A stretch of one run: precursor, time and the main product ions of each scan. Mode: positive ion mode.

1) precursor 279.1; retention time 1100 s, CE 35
103.9:7 133.0:18 150.0:100 233.1:14 261.0:9 262.1:19

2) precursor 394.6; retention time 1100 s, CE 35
280.1:28 293.9:16 295.5:38 304.9:93 322.1:21 330.4:26 348.1:100 358.2:32 377.2:38

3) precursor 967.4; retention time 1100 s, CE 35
827.9:27 890.8:100 910.1:66

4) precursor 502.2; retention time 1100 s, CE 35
175.9:30 312.0:8 355.4:36 356.4:55 362.3:36 386.1:12 389.4:19 395.0:11 412.2:21 439.2:25 455.9:34 456.6:100 466.2:13 467.2:22 485.2:47

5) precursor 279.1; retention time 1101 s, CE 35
133.0:17 150.0:100 232.4:6 233.0:11 262.1:15

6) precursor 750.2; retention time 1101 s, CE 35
201.0:25 563.1:42 589.2:26 598.9:15 601.0:14 635.0:23 651.2:24 676.1:12 692.2:31 704.1:25 705.8:68 714.0:47 715.2:37 731.6:100

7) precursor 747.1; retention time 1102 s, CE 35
318.5:30 502.4:20 537.3:100 543.7:93 581.4:20 601.1:38 629.2:45 670.0:32 687.0:30 689.0:64 690.1:50 710.5:98 711.2:65 712.1:97 727.0:15 729.5:85

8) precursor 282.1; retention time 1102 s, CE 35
107.0:7 116.0:100 166.9:14 209.0:14 254.8:5 264.1:40 265.3:19 266.2:20 272.8:6

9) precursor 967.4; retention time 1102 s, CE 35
746.4:54 781.4:100 849.4:35

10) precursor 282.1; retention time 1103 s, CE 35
108.0:4 115.9:100 165.8:4 181.9:5 236.1:5 263.9:43 265.0:6 266.0:6

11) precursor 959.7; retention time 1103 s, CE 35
714.1:21 843.3:34 915.3:16 941.4:100

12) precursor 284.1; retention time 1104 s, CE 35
117.9:9 149.2:5 167.0:100 244.4:8 266.1:9

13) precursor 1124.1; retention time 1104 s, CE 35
922.1:100 992.4:89 1050.5:97

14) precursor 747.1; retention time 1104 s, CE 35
244.2:23 354.2:35 648.5:100

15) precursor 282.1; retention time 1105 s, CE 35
116.0:100 152.2:7 236.0:5 263.1:7 264.2:19 265.4:5 266.2:7 273.0:5

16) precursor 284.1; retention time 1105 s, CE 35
117.9:18 166.9:100 265.2:8 266.2:5

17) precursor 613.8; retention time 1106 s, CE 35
267.9:66 401.6:71 410.1:85 438.5:42 458.3:89 524.3:97 570.1:81 595.1:100

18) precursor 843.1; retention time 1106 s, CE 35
379.4:34 511.1:16 569.0:25 582.0:33 655.0:16 666.2:19 678.3:40 679.4:62 701.4:64 712.3:34 725.4:100 754.0:14 775.8:10 785.3:99 804.9:62 807.0:15 819.1:60 824.6:64

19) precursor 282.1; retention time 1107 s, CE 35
118.0:14 167.0:100 265.5:7 266.4:10

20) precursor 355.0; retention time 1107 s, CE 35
188.9:100 245.0:23 273.0:6 311.1:4 313.4:5

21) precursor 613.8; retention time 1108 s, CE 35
268.1:77 447.3:99 463.9:95 467.0:52 483.1:38 497.3:43 522.3:33 548.8:100 555.4:22 569.2:77 596.1:26

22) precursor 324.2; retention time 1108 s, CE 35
268.2:100

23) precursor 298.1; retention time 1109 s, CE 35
132.1:44 167.0:100 280.3:5

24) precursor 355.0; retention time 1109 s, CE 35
189.0:100 245.1:11 273.1:5 308.9:5 337.1:5

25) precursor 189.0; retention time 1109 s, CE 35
125.0:100

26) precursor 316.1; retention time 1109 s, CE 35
104.0:15 150.0:100 274.1:4 275.2:6 295.1:12 296.0:20 298.4:12 299.1:11 306.8:6

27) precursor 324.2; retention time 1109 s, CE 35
268.2:100

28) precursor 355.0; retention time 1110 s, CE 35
188.9:100 244.9:16 273.0:4 337.3:6

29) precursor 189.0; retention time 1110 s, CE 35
125.0:100

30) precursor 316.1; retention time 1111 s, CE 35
149.9:100 185.0:6

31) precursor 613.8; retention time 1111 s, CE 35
307.4:77 448.0:100 536.2:64 569.7:31 576.7:55

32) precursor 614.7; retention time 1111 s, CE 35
362.0:35 368.2:8 385.2:9 399.3:29 411.3:21 424.5:16 426.1:48 443.0:9 446.1:31 447.8:93 448.4:73 459.0:56 468.8:22 483.1:100 497.1:73 500.3:51 516.9:20 522.0:54 540.9:20 548.5:37 551.1:79 554.1:65 555.1:60 557.0:59 568.3:97 579.3:27 584.8:25 587.1:36 595.1:36

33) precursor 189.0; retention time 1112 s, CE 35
124.9:100

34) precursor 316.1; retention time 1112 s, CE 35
133.0:8 150.0:100 185.1:9 298.2:4

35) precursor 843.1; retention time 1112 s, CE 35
348.3:21 594.9:29 655.2:100 711.7:32 727.5:17 733.7:57 752.5:38 753.1:48 759.7:37 785.1:43 797.1:23 807.4:41

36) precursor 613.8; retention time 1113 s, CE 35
206.8:18 411.3:27 424.6:7 425.3:19 426.1:17 446.3:22 447.3:100 448.3:38 496.2:10 499.5:11 525.2:4 528.2:9 538.1:8 547.9:7 550.4:6 556.2:13 567.0:20 568.6:19 577.2:13 578.3:11

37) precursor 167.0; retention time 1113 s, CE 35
102.9:14 120.9:100 148.9:31

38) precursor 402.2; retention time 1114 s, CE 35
270.2:11 385.3:100

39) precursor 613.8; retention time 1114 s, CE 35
368.3:10 425.5:24 427.6:19 447.5:100 466.1:11 493.6:10 496.1:12 497.2:12 516.2:6 549.0:8 577.2:12 586.8:8 596.0:14

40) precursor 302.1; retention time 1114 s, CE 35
136.0:100 182.0:7 185.0:4 222.0:5 256.0:10 266.2:7 284.1:27

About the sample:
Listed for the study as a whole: food metagenome, blank sample
Mass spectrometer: LTQ-FT (Thermo Fisher Scientific)
Run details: food: Cheese (Parmesan); organism: food metagenome
Project: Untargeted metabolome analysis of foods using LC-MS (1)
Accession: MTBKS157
